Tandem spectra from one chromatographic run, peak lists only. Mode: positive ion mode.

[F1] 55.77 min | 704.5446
mz & Height \\
686.5367 & 5 \\
392.2794 & 2 \\
391.2782 & 3 \\
390.2736 & 1 \\
366.2652 & 9 \\
365.2622 & 16 \\
364.2583 & 10 \\
341.2936 & 65 \\
340.2910 & 100 \\
339.2876 & 58 \\
315.2780 & 10 \\
314.2747 & 15 \\
313.2720 & 11 \\
268.2894 & 2 \\
267.2863 & 5 \\
266.2823 & 5 \\
266.2545 & 2 \\
265.2507 & 2 \\
247.2403 & 1 \\
185.0757 & 7 \\
184.0721 & 81 \\
149.1309 & 1 \\
136.1198 & 1 \\
135.1161 & 2 \\
121.1006 & 1 \\
111.1164 & 1 \\
109.1004 & 1 \\
97.1007 & 1 \\
95.0849 & 2 \\

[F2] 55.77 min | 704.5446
mz & Height \\
687.6797 & 1 \\
686.6405 & 40 \\
685.6274 & 1 \\
563.5711 & 1 \\
392.3788 & 14 \\
391.2820 & 20 \\
390.2943 & 12 \\
366.9590 & 3 \\
366.2575 & 57 \\
365.2882 & 100 \\
364.2788 & 65 \\
341.3027 & 19 \\
340.2988 & 27 \\
339.2874 & 17 \\
315.3425 & 2 \\
314.2849 & 3 \\
313.3077 & 2 \\
267.2423 & 1 \\
185.0568 & 1 \\
184.0129 & 9 \\

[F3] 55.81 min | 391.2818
mz & Height \\
391.2775 & 33 \\
293.3011 & 100 \\
292.2980 & 10 \\
149.0221 & 3 \\
121.1003 & 1 \\
109.1007 & 1 \\
107.0847 & 2 \\
97.1010 & 1 \\
96.0884 & 2 \\
95.0851 & 5 \\
93.0693 & 2 \\

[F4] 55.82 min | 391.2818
mz & Height \\
374.3499 & 1 \\
373.4400 & 10 \\
355.3456 & 1 \\
346.3094 & 2 \\
328.3866 & 1 \\
317.2975 & 1 \\
298.2664 & 1 \\
294.2827 & 5 \\
293.2993 & 31 \\
292.3041 & 38 \\
289.2238 & 2 \\
279.1369 & 99 \\
277.3244 & 1 \\
261.1597 & 20 \\
251.0933 & 1 \\
233.1342 & 3 \\
166.9828 & 22 \\
151.1185 & 1 \\
149.0050 & 100 \\
142.0612 & 1 \\
139.9789 & 1 \\
136.1552 & 1 \\
135.0707 & 1 \\
121.1592 & 1 \\
119.1108 & 1 \\
113.0973 & 32 \\
95.0586 & 2 \\

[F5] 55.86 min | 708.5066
mz & Height \\
663.4491 & 11 \\
607.3875 & 55 \\
551.3248 & 100 \\
495.2629 & 72 \\
439.2011 & 5 \\
266.2828 & 1 \\
186.0765 & 1 \\
185.0757 & 3 \\
184.0721 & 11 \\

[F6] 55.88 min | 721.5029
mz & Height \\
704.5748 & 3 \\
703.7720 & 16 \\
702.8402 & 5 \\
700.7643 & 2 \\
676.7820 & 9 \\
675.8011 & 2 \\
665.7057 & 2 \\
663.4827 & 3 \\
662.7297 & 3 \\
661.7410 & 8 \\
658.8345 & 6 \\
658.0275 & 1 \\
645.7288 & 1 \\
640.6770 & 2 \\
623.6388 & 2 \\
622.6471 & 3 \\
620.5110 & 2 \\
606.6399 & 1 \\
603.5187 & 2 \\
598.5084 & 2 \\
597.6320 & 12 \\
596.7789 & 2 \\
587.6171 & 2 \\
580.6299 & 41 \\
579.6650 & 6 \\
578.6377 & 14 \\
577.6663 & 3 \\
552.5707 & 14 \\
551.5834 & 2 \\
515.3739 & 1 \\
479.4590 & 1 \\
475.4117 & 1 \\
465.5655 & 3 \\
186.0088 & 2 \\
184.9830 & 19 \\
184.0141 & 100 \\

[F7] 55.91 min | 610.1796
mz & Height \\
489.0530 & 2 \\
418.9933 & 7 \\
415.0347 & 10 \\
400.9828 & 12 \\
373.0791 & 2 \\
355.0680 & 100 \\
344.9750 & 5 \\
339.0370 & 1 \\
326.9643 & 1 \\
299.0603 & 20 \\
285.0082 & 30 \\
283.2620 & 5 \\
281.0498 & 15 \\
268.9772 & 1 \\
266.9977 & 5 \\
239.0936 & 14 \\
225.0417 & 3 \\
221.0832 & 27 \\
167.0545 & 3 \\
149.0441 & 17 \\
147.0648 & 1 \\

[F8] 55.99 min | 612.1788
mz & Height \\
491.0520 & 3 \\
420.9911 & 9 \\
418.9923 & 3 \\
417.0325 & 11 \\
416.0351 & 4 \\
415.0336 & 4 \\
402.9806 & 15 \\
401.9818 & 5 \\
400.9808 & 4 \\
357.0657 & 100 \\
356.0687 & 41 \\
355.0680 & 66 \\
346.9717 & 5 \\
344.9762 & 4 \\
301.0573 & 14 \\
300.0605 & 8 \\
299.0600 & 18 \\
287.0051 & 21 \\
286.0084 & 12 \\
285.0082 & 28 \\
283.0472 & 9 \\
282.0502 & 6 \\
281.0496 & 13 \\
268.9949 & 3 \\
266.9973 & 3 \\
241.0902 & 6 \\
240.0935 & 4 \\
239.0934 & 16 \\
225.0412 & 3 \\
223.0794 & 13 \\
222.0833 & 10 \\
221.0831 & 33 \\
167.0543 & 5 \\
151.0408 & 6 \\
150.0428 & 3 \\
149.0441 & 24 \\

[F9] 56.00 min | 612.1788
mz & Height \\
595.0641 & 5 \\
579.1890 & 10 \\
578.1668 & 1 \\
491.1032 & 1 \\
417.0784 & 2 \\
373.0937 & 5 \\
372.0995 & 3 \\
371.0799 & 3 \\
357.6851 & 5 \\
357.0543 & 100 \\
356.0824 & 45 \\
355.0883 & 64 \\
283.0454 & 5 \\
282.0219 & 3 \\
281.0549 & 6 \\
269.0084 & 2 \\
266.9662 & 2 \\
223.0242 & 3 \\
222.1167 & 2 \\
221.0429 & 5 \\

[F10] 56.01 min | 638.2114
mz & Height \\
621.2560 & 26 \\
620.5677 & 40 \\
619.7902 & 46 \\
602.6796 & 4 \\
593.4409 & 6 \\
592.6515 & 16 \\
591.5760 & 9 \\
582.2991 & 66 \\
581.4028 & 100 \\
579.5370 & 5 \\
578.5573 & 4 \\
577.4557 & 5 \\
575.5389 & 11 \\
573.5975 & 5 \\
563.5576 & 5 \\
561.3524 & 7 \\
519.0969 & 70 \\
517.4830 & 5 \\
503.2834 & 6 \\
497.4256 & 4 \\
453.4642 & 5 \\
429.1682 & 34 \\
393.2860 & 4 \\
381.2523 & 6 \\
371.1358 & 7 \\
355.1166 & 21 \\
311.2784 & 21 \\
310.2649 & 12 \\
309.2851 & 28 \\
307.3169 & 6 \\
305.3069 & 19 \\
284.2699 & 6 \\
283.3095 & 18 \\
183.9095 & 8 \\
175.0995 & 5 \\
171.1747 & 5 \\

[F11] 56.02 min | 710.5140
mz & Height \\
665.4531 & 2 \\
609.3940 & 16 \\
608.3912 & 6 \\
553.3320 & 66 \\
552.3289 & 35 \\
551.3287 & 4 \\
497.2694 & 100 \\
496.2664 & 89 \\
495.2636 & 21 \\
441.2073 & 15 \\
440.2046 & 18 \\
439.2018 & 7 \\
385.1440 & 1 \\
384.1407 & 1 \\
383.1382 & 1 \\
292.2981 & 9 \\

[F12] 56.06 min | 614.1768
mz & Height \\
422.9873 & 6 \\
420.9899 & 6 \\
419.0299 & 11 \\
418.0350 & 6 \\
417.0327 & 6 \\
404.9774 & 12 \\
403.9814 & 7 \\
402.9801 & 9 \\
359.0631 & 61 \\
358.0660 & 45 \\
357.0655 & 100 \\
356.0686 & 26 \\
355.0673 & 21 \\
303.0554 & 7 \\
302.0568 & 7 \\
301.0568 & 21 \\
300.0605 & 7 \\
299.0597 & 8 \\
289.0029 & 10 \\
288.0053 & 9 \\
287.0051 & 29 \\
286.0080 & 12 \\
285.0074 & 14 \\
284.0472 & 6 \\
283.0471 & 17 \\
282.0491 & 6 \\
281.0493 & 5 \\
241.0899 & 12 \\
240.0936 & 6 \\
239.0932 & 11 \\
224.0808 & 5 \\
223.0793 & 24 \\
222.0831 & 12 \\
221.0829 & 20 \\
151.0405 & 11 \\
149.0440 & 25 \\

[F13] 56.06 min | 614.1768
mz & Height \\
597.0298 & 9 \\
581.1970 & 9 \\
580.5258 & 2 \\
493.2249 & 1 \\
417.1168 & 1 \\
375.1211 & 3 \\
374.0958 & 3 \\
373.0784 & 6 \\
372.2180 & 1 \\
371.1071 & 1 \\
359.9023 & 2 \\
359.0988 & 66 \\
358.0943 & 49 \\
357.1083 & 100 \\
356.1443 & 28 \\
355.1245 & 22 \\
285.1429 & 2 \\
284.1407 & 2 \\
283.0686 & 5 \\
282.0648 & 3 \\
281.0394 & 3 \\
269.0791 & 2 \\
224.1726 & 1 \\
223.0469 & 4 \\
222.1562 & 2 \\
221.0983 & 2 \\

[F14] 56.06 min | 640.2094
mz & Height \\
623.4797 & 72 \\
622.7453 & 43 \\
621.7059 & 100 \\
606.1678 & 26 \\
596.8502 & 18 \\
595.6238 & 13 \\
593.7259 & 18 \\
592.6194 & 15 \\
584.4702 & 13 \\
583.8214 & 30 \\
582.7985 & 50 \\
580.4442 & 19 \\
579.2579 & 20 \\
577.5361 & 22 \\
566.4602 & 12 \\
558.5521 & 12 \\
557.5236 & 12 \\
547.7916 & 21 \\
521.5123 & 11 \\
520.7609 & 24 \\
477.7263 & 18 \\
466.7937 & 23 \\
431.1589 & 27 \\
371.2471 & 17 \\
357.1031 & 14 \\
355.0887 & 15 \\
349.3643 & 13 \\
325.0541 & 17 \\
323.3211 & 15 \\
311.2917 & 90 \\
295.3345 & 11 \\
293.1016 & 13 \\
284.3497 & 14 \\
283.2531 & 76 \\
279.3442 & 18 \\
264.9240 & 11 \\

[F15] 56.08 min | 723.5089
mz & Height \\
706.6844 & 4 \\
705.6422 & 7 \\
704.4733 & 3 \\
701.9871 & 1 \\
687.4692 & 2 \\
681.5148 & 1 \\
680.6559 & 2 \\
679.6230 & 5 \\
678.5245 & 5 \\
665.6542 & 4 \\
664.5635 & 47 \\
663.3259 & 3 \\
660.8264 & 4 \\
647.6760 & 2 \\
636.6642 & 1 \\
625.6034 & 8 \\
608.4824 & 5 \\
600.5437 & 3 \\
599.6057 & 100 \\
598.5314 & 1 \\
597.4324 & 2 \\
591.6060 & 2 \\
588.5229 & 2 \\
587.6827 & 1 \\
582.5170 & 1 \\
577.5719 & 5 \\
538.4114 & 2 \\
457.5343 & 1 \\
360.4071 & 1 \\
186.0446 & 2 \\
185.2157 & 2 \\
184.1030 & 5 \\

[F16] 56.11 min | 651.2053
mz & Height \\
634.6578 & 10 \\
633.7234 & 100 \\
632.7940 & 71 \\
615.5878 & 13 \\
605.7436 & 26 \\
595.3802 & 34 \\
594.4067 & 17 \\
593.4223 & 27 \\
591.4229 & 15 \\
588.4589 & 11 \\
587.5791 & 10 \\
577.3888 & 12 \\
576.5118 & 8 \\
575.4810 & 11 \\
496.5583 & 9 \\
467.4811 & 11 \\
466.5103 & 15 \\
395.3902 & 11 \\
383.2884 & 8 \\
377.4046 & 20 \\
369.4152 & 8 \\
367.2014 & 11 \\
351.3877 & 16 \\
341.4115 & 46 \\
298.9781 & 8 \\
295.2544 & 9 \\
269.1006 & 7 \\
267.3265 & 8 \\
205.0718 & 11 \\
194.9346 & 9 \\
184.0419 & 15 \\
183.2212 & 11 \\
175.0923 & 7 \\
171.0450 & 15 \\
157.0743 & 9 \\
147.1830 & 10 \\

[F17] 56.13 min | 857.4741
mz & Height \\
802.1960 & 2 \\
363.1162 & 2 \\
358.8126 & 2 \\
275.0207 & 2 \\
218.9158 & 2 \\
195.0348 & 100 \\
187.9253 & 2 \\
184.0723 & 16 \\
153.0582 & 2 \\
146.9803 & 3 \\
146.8170 & 2 \\
134.9772 & 2 \\
134.8513 & 2 \\
116.9674 & 73 \\
116.0682 & 1 \\
104.1061 & 3 \\
90.9319 & 2 \\

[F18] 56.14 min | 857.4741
mz & Height \\
840.6729 & 2 \\
839.7817 & 9 \\
838.8325 & 4 \\
799.7573 & 1 \\
798.6775 & 25 \\
797.6234 & 19 \\
770.7466 & 2 \\
769.6655 & 3 \\
759.5896 & 1 \\
685.5353 & 2 \\
674.7390 & 2 \\
673.7703 & 3 \\
672.7379 & 7 \\
671.7311 & 1 \\
478.4946 & 1 \\
306.0665 & 3 \\
195.8777 & 4 \\
195.0113 & 100 \\
184.1203 & 2 \\

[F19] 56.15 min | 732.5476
mz & Height \\
714.6737 & 3 \\
634.5837 & 16 \\
633.5740 & 9 \\
612.7016 & 2 \\
591.6167 & 27 \\
464.2744 & 2 \\
463.2558 & 5 \\
393.3598 & 1 \\
392.3281 & 1 \\
391.3290 & 1 \\
185.0358 & 2 \\
184.0181 & 100 \\

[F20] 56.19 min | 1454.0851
mz & Height \\
1323.6608 & 5 \\
1298.2729 & 13 \\
1206.7120 & 4 \\
1196.9352 & 4 \\
956.2086 & 5 \\
879.4754 & 4 \\
865.8278 & 4 \\
812.2662 & 4 \\
777.6889 & 4 \\
505.2051 & 4 \\
322.2908 & 4 \\
307.9287 & 4 \\
185.0763 & 12 \\
184.0719 & 100 \\
181.0274 & 4 \\
161.8225 & 4 \\
119.8480 & 4 \\
112.0350 & 4 \\

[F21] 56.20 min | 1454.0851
mz & Height \\
1436.2213 & 7 \\
1411.2579 & 6 \\
1271.0393 & 2 \\
1184.4030 & 7 \\
1147.1238 & 7 \\
919.7056 & 11 \\
918.9374 & 9 \\
918.0588 & 9 \\
903.7289 & 2 \\
902.9037 & 5 \\
879.6583 & 5 \\
859.7092 & 5 \\
856.6476 & 5 \\
851.7207 & 6 \\
845.4431 & 2 \\
790.7527 & 7 \\
779.8425 & 9 \\
756.7566 & 2 \\
752.7946 & 3 \\
750.6180 & 18 \\
748.5980 & 13 \\
737.6610 & 10 \\
736.7949 & 73 \\
735.6709 & 100 \\
734.6073 & 68 \\
733.7098 & 20 \\
732.6228 & 7 \\
728.6516 & 1 \\
723.2292 & 1 \\
720.6570 & 43 \\
719.8057 & 85 \\
718.7504 & 48 \\
666.7958 & 8 \\
551.5433 & 2 \\
464.4406 & 5 \\

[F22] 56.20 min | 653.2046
mz & Height \\
637.3495 & 15 \\
635.6506 & 99 \\
634.7155 & 87 \\
617.3023 & 19 \\
608.5591 & 25 \\
607.6235 & 20 \\
597.6163 & 23 \\
595.6523 & 29 \\
593.7277 & 23 \\
590.6817 & 29 \\
589.8151 & 29 \\
578.6964 & 17 \\
577.6031 & 27 \\
576.5555 & 22 \\
503.5269 & 22 \\
378.4391 & 19 \\
369.3196 & 43 \\
367.3620 & 15 \\
351.3610 & 21 \\
341.4141 & 100 \\
325.3723 & 18 \\
295.2434 & 19 \\
281.2700 & 15 \\
267.2709 & 20 \\
263.1925 & 15 \\
259.2357 & 17 \\
253.2081 & 21 \\
243.1957 & 16 \\
221.2290 & 15 \\
211.2593 & 23 \\
201.2270 & 19 \\
199.1896 & 27 \\
187.0800 & 22 \\
181.1564 & 24 \\
161.1469 & 22 \\
157.1053 & 17 \\

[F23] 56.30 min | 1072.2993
mz & Height \\
1038.3060 & 100 \\
1036.8988 & 8 \\
1022.1082 & 3 \\
799.8184 & 1 \\
799.1331 & 3 \\
578.1537 & 3 \\
577.3342 & 3 \\
504.1158 & 15 \\
503.1616 & 16 \\
446.0870 & 4 \\
445.1253 & 12 \\
430.1534 & 14 \\
429.0846 & 23 \\
372.1196 & 1 \\
371.1357 & 10 \\
369.8811 & 1 \\
359.1257 & 1 \\
356.0703 & 16 \\
355.1664 & 34 \\
341.9518 & 6 \\
341.0555 & 11 \\
324.9862 & 4 \\
282.0181 & 3 \\
281.0048 & 12 \\
267.8739 & 5 \\
266.9867 & 8 \\
223.0577 & 1 \\

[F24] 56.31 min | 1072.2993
mz & Height \\
1055.0193 & 1 \\
1037.3168 & 100 \\
1036.3593 & 22 \\
1035.4215 & 3 \\
1021.1753 & 3 \\
815.2926 & 4 \\
799.3478 & 4 \\
725.3004 & 2 \\
724.6238 & 1 \\
577.1506 & 11 \\
519.1815 & 4 \\
503.0551 & 33 \\
445.1075 & 15 \\
429.0551 & 35 \\
371.1108 & 19 \\
369.2177 & 1 \\
358.8401 & 1 \\
355.0201 & 56 \\
354.3361 & 1 \\
341.0652 & 14 \\
326.9758 & 2 \\
325.0468 & 3 \\
297.0568 & 3 \\
295.1653 & 2 \\
281.0331 & 20 \\
266.9060 & 9 \\
265.0084 & 2 \\
251.0005 & 3 \\
249.0393 & 4 \\

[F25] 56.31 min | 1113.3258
mz & Height \\
1096.7316 & 22 \\
1095.8593 & 22 \\
1082.4089 & 69 \\
1068.1505 & 47 \\
1054.1292 & 42 \\
982.7797 & 50 \\
932.7985 & 29 \\
900.8802 & 48 \\
811.7500 & 34 \\
650.7711 & 48 \\
628.5804 & 59 \\
610.8025 & 59 \\
608.3060 & 64 \\
601.8298 & 95 \\
590.5785 & 54 \\
565.4323 & 100 \\
527.4320 & 27 \\
507.2253 & 25 \\
475.0963 & 58 \\
459.1187 & 66 \\
441.1364 & 55 \\
310.2474 & 65 \\

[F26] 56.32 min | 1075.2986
mz & Height \\
1040.9794 & 8 \\
1040.2654 & 100 \\
1039.4302 & 22 \\
1024.0850 & 3 \\
802.2079 & 3 \\
506.3244 & 12 \\
505.2038 & 11 \\
504.1963 & 6 \\
503.2687 & 4 \\
498.2850 & 3 \\
447.1434 & 4 \\
446.2416 & 3 \\
445.2437 & 4 \\
432.0923 & 7 \\
431.0587 & 7 \\
430.1785 & 10 \\
429.1171 & 11 \\
416.1798 & 3 \\
373.2419 & 3 \\
371.7655 & 4 \\
371.1573 & 3 \\
358.0672 & 8 \\
356.9954 & 18 \\
356.1086 & 24 \\
355.1346 & 30 \\
342.0329 & 7 \\
340.7988 & 4 \\
327.9893 & 3 \\
324.9973 & 3 \\
283.0125 & 5 \\
282.0385 & 8 \\
281.0841 & 11 \\
270.1186 & 3 \\
268.0413 & 5 \\
267.0723 & 5 \\
250.8516 & 3 \\

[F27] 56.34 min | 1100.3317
mz & Height \\
1038.4574 & 78 \\
1037.5653 & 15 \\
1036.3561 & 11 \\
1026.0369 & 8 \\
1021.0331 & 5 \\
888.9872 & 7 \\
832.0283 & 7 \\
816.3541 & 4 \\
800.1813 & 4 \\
786.9388 & 6 \\
577.1814 & 13 \\
520.2464 & 8 \\
519.2955 & 8 \\
504.2076 & 63 \\
503.1765 & 43 \\
446.2294 & 25 \\
445.2492 & 35 \\
430.1660 & 32 \\
429.1324 & 60 \\
427.9519 & 5 \\
416.1266 & 8 \\
372.1521 & 23 \\
371.2592 & 19 \\
356.0756 & 75 \\
355.1172 & 100 \\
342.0703 & 9 \\
341.0023 & 54 \\
325.9729 & 6 \\
325.0284 & 7 \\
299.0525 & 6 \\
295.1074 & 16 \\
281.9789 & 17 \\
280.9568 & 57 \\
267.0135 & 21 \\
264.9647 & 7 \\
248.9727 & 8 \\

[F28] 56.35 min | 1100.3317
mz & Height \\
1082.7650 & 2 \\
1037.4437 & 34 \\
1036.4719 & 10 \\
968.0992 & 1 \\
817.0245 & 1 \\
815.4857 & 4 \\
814.1205 & 2 \\
799.2157 & 2 \\
593.1180 & 3 \\
591.6226 & 1 \\
577.3126 & 10 \\
520.6152 & 1 \\
519.0982 & 5 \\
504.0710 & 3 \\
503.2205 & 58 \\
489.1613 & 2 \\
445.1420 & 32 \\
430.2958 & 2 \\
429.1916 & 58 \\
415.0937 & 3 \\
371.1537 & 24 \\
369.1311 & 2 \\
355.1564 & 100 \\
341.0594 & 17 \\
327.1326 & 1 \\
325.0874 & 2 \\
295.2376 & 2 \\
285.2358 & 2 \\
283.0551 & 2 \\
281.0430 & 29 \\
267.1179 & 12 \\
265.1699 & 3 \\
251.0035 & 7 \\
249.1773 & 3 \\

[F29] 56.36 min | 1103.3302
mz & Height \\
1040.9943 & 13 \\
1040.2043 & 76 \\
985.9626 & 10 \\
942.9508 & 15 \\
889.9800 & 7 \\
668.1350 & 8 \\
578.0510 & 14 \\
506.1955 & 22 \\
505.1547 & 32 \\
504.2748 & 43 \\
503.1789 & 24 \\
492.2935 & 8 \\
447.1129 & 21 \\
446.1481 & 16 \\
445.1860 & 13 \\
431.9843 & 23 \\
431.0649 & 28 \\
430.1918 & 23 \\
429.1322 & 41 \\
373.2013 & 10 \\
371.9702 & 25 \\
371.1174 & 58 \\
358.0046 & 44 \\
357.0947 & 33 \\
356.0514 & 89 \\
355.0927 & 100 \\
343.1547 & 14 \\
342.3533 & 11 \\
341.1332 & 11 \\
327.1328 & 27 \\
326.2517 & 11 \\
297.1085 & 16 \\
283.1534 & 18 \\
281.9915 & 20 \\
281.0530 & 52 \\
266.9547 & 7 \\

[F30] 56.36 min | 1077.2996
mz & Height \\
1042.8923 & 5 \\
1042.1451 & 100 \\
1040.4854 & 7 \\
1026.1588 & 6 \\
507.1064 & 6 \\
506.1356 & 6 \\
505.1273 & 9 \\
433.1608 & 5 \\
432.1251 & 5 \\
431.1221 & 7 \\
430.1322 & 7 \\
358.1078 & 11 \\
357.0374 & 15 \\
356.1211 & 10 \\
355.1028 & 12 \\

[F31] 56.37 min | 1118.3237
mz & Height \\
1103.2284 & 55 \\
1099.8429 & 39 \\
1082.9076 & 14 \\
1072.9944 & 36 \\
1070.0072 & 20 \\
1064.9181 & 50 \\
1058.1680 & 52 \\
1036.8987 & 33 \\
1019.7185 & 75 \\
974.8466 & 100 \\
955.9785 & 70 \\
945.2374 & 50 \\
791.5717 & 36 \\
722.5035 & 36 \\
718.4531 & 18 \\
631.7772 & 57 \\
630.7581 & 61 \\
616.6150 & 59 \\
605.3007 & 18 \\
602.6244 & 28 \\
411.3708 & 11 \\
365.3680 & 61 \\

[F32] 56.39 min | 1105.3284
mz & Height \\
1071.1416 & 13 \\
1070.2976 & 21 \\
1042.4141 & 100 \\
1041.6467 & 40 \\
1026.3712 & 11 \\
1018.1669 & 12 \\
895.9689 & 12 \\
769.6459 & 11 \\
581.1382 & 25 \\
579.3372 & 12 \\
507.1606 & 17 \\
505.2015 & 21 \\
504.2589 & 30 \\
503.1805 & 13 \\
496.0345 & 17 \\
479.2980 & 13 \\
449.0978 & 22 \\
447.2318 & 20 \\
446.1472 & 16 \\
445.0702 & 18 \\
433.1921 & 35 \\
432.1555 & 52 \\
431.1795 & 75 \\
430.2087 & 24 \\
429.0853 & 33 \\
417.0670 & 12 \\
373.1119 & 23 \\
372.0251 & 12 \\
359.1823 & 14 \\
357.0263 & 58 \\
356.1185 & 61 \\
355.1615 & 87 \\
343.0088 & 28 \\
341.0682 & 28 \\
281.0977 & 37 \\
267.0334 & 24 \\

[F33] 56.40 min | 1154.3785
mz & Height \\
1137.0286 & 100 \\
1119.0345 & 32 \\
1117.8269 & 36 \\
1112.0396 & 25 \\
1096.0671 & 97 \\
1094.9271 & 25 \\
1078.4142 & 40 \\
1065.3328 & 18 \\
1061.0526 & 23 \\
1040.0752 & 43 \\
1037.0763 & 23 \\
993.8998 & 14 \\
986.0671 & 35 \\
941.4430 & 57 \\
933.1427 & 18 \\
921.9321 & 34 \\
883.9841 & 25 \\
866.6965 & 18 \\
864.9097 & 27 \\
855.6520 & 30 \\
783.9066 & 28 \\
758.7419 & 57 \\
752.6515 & 78 \\
735.3802 & 33 \\
701.9937 & 44 \\
691.7510 & 26 \\
668.3823 & 35 \\
625.4652 & 16 \\
603.5581 & 34 \\
558.4742 & 29 \\
505.3032 & 20 \\
504.2218 & 32 \\
503.2736 & 31 \\
489.4750 & 25 \\
426.2836 & 14 \\
327.2397 & 30 \\

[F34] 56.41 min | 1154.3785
mz & Height \\
1136.2410 & 100 \\
1126.3499 & 27 \\
1123.6519 & 30 \\
1122.8585 & 18 \\
1122.1310 & 13 \\
1118.9003 & 32 \\
1111.2479 & 28 \\
1098.9730 & 41 \\
1097.2845 & 22 \\
1095.7281 & 24 \\
1094.9430 & 16 \\
1094.0851 & 47 \\
1023.0536 & 38 \\
990.9952 & 21 \\
960.0820 & 17 \\
853.8535 & 15 \\
850.6320 & 22 \\
791.5421 & 17 \\
787.4897 & 15 \\
782.4492 & 18 \\
775.4769 & 23 \\
752.4763 & 23 \\
667.6265 & 24 \\
666.7018 & 31 \\
657.7542 & 18 \\
656.7130 & 31 \\
637.4707 & 13 \\
617.6035 & 13 \\
588.6196 & 57 \\
577.2883 & 30 \\
570.7425 & 22 \\
499.8126 & 16 \\
487.1955 & 15 \\
480.4613 & 14 \\
395.3632 & 16 \\
341.2642 & 23 \\

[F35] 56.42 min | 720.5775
mz & Height \\
702.6501 & 1 \\
579.6715 & 7 \\
577.6451 & 1 \\
551.6492 & 1 \\
481.5471 & 1 \\
480.3911 & 5 \\
479.3851 & 5 \\
478.4231 & 2 \\
185.9958 & 11 \\
185.0211 & 27 \\
184.0449 & 100 \\

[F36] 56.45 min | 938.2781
mz & Height \\
921.0734 & 13 \\
904.8973 & 3 \\
903.2812 & 57 \\
889.3202 & 57 \\
887.7296 & 6 \\
882.9171 & 3 \\
881.7395 & 3 \\
872.7452 & 3 \\
865.6532 & 4 \\
849.9542 & 4 \\
832.1589 & 5 \\
817.7178 & 5 \\
798.7280 & 3 \\
779.1204 & 10 \\
706.5562 & 3 \\
685.3945 & 10 \\
679.5649 & 6 \\
667.1295 & 6 \\
629.7069 & 3 \\
593.3050 & 5 \\
577.1248 & 5 \\
573.6130 & 5 \\
519.8765 & 4 \\
503.3535 & 6 \\
488.3674 & 6 \\
473.5422 & 5 \\
461.2095 & 5 \\
445.1753 & 5 \\
429.1683 & 100 \\
371.1285 & 15 \\
355.8576 & 3 \\
355.1348 & 57 \\
341.0468 & 3 \\
325.0508 & 2 \\
281.0586 & 12 \\
267.0296 & 7 \\

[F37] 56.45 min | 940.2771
mz & Height \\
922.7383 & 15 \\
922.0359 & 8 \\
905.3910 & 65 \\
891.3285 & 49 \\
890.4764 & 37 \\
889.1698 & 12 \\
875.5236 & 8 \\
733.9421 & 11 \\
709.8500 & 11 \\
683.4357 & 10 \\
671.7720 & 13 \\
668.9116 & 10 \\
628.7549 & 17 \\
563.2595 & 14 \\
519.7374 & 6 \\
503.2126 & 4 \\
449.3819 & 11 \\
447.2806 & 10 \\
445.1280 & 13 \\
432.7666 & 7 \\
431.1547 & 100 \\
430.1753 & 45 \\
429.1382 & 60 \\
370.7842 & 5 \\
358.8419 & 11 \\
357.0217 & 4 \\
356.1028 & 12 \\
355.2312 & 68 \\
343.1891 & 8 \\
341.0604 & 21 \\
299.0925 & 15 \\
285.0599 & 10 \\
283.0530 & 7 \\
268.9833 & 14 \\
267.0681 & 11 \\
191.9928 & 5 \\

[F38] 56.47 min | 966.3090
mz & Height \\
948.9955 & 6 \\
947.9816 & 7 \\
905.5798 & 2 \\
903.3407 & 16 \\
889.7449 & 2 \\
889.1119 & 35 \\
887.6075 & 3 \\
884.7039 & 3 \\
878.4481 & 2 \\
873.3341 & 3 \\
839.5753 & 2 \\
782.9589 & 2 \\
706.7400 & 4 \\
691.9471 & 2 \\
678.3754 & 2 \\
651.1207 & 4 \\
577.0878 & 5 \\
519.1514 & 7 \\
503.1684 & 13 \\
445.1326 & 16 \\
431.0132 & 4 \\
429.8593 & 3 \\
429.0728 & 100 \\
379.7580 & 2 \\
371.0599 & 18 \\
360.2838 & 2 \\
355.0419 & 65 \\
341.8306 & 2 \\
340.9916 & 20 \\
326.8433 & 3 \\
325.1024 & 4 \\
280.9917 & 12 \\
266.9842 & 12 \\
250.9847 & 2 \\
248.9680 & 2 \\
237.0393 & 3 \\

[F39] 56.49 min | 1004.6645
mz & Height \\
986.7871 & 17 \\
948.6710 & 100 \\
930.7888 & 5 \\
920.7651 & 6 \\
892.6660 & 14 \\
890.6946 & 4 \\
836.7026 & 7 \\
834.6656 & 15 \\
820.6899 & 9 \\
808.6106 & 6 \\
786.6343 & 46 \\
780.5853 & 4 \\
778.5751 & 6 \\
762.4144 & 3 \\
752.5461 & 9 \\
730.5280 & 9 \\
696.4410 & 8 \\
674.4565 & 11 \\
646.5455 & 6 \\
640.4667 & 9 \\
618.4478 & 8 \\
602.4039 & 13 \\
590.4611 & 5 \\
568.3990 & 20 \\
550.4005 & 28 \\
546.4235 & 5 \\
512.3451 & 4 \\
494.3945 & 13 \\
466.3425 & 7 \\
456.4362 & 4 \\
454.3484 & 3 \\
439.4264 & 5 \\
384.2388 & 33 \\
365.2993 & 5 \\
325.2461 & 7 \\
219.1505 & 19 \\

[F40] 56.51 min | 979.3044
mz & Height \\
962.1776 & 100 \\
961.0673 & 13 \\
960.3130 & 17 \\
890.8090 & 43 \\
887.5642 & 11 \\
855.7454 & 30 \\
722.7010 & 47 \\
689.4828 & 15 \\
640.1212 & 50 \\
593.2775 & 12 \\
543.8779 & 84 \\
423.3900 & 7 \\
353.0200 & 12 \\
289.2770 & 18 \\
283.2129 & 24 \\

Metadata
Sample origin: Mus musculus
MS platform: LTQ Orbitrap Velos Pro
Sample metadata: material: lung; time: 1 days; method: lipidomics LC-MS/MS positive mode, LTQ Orbitrap Velos Pro
Dataset: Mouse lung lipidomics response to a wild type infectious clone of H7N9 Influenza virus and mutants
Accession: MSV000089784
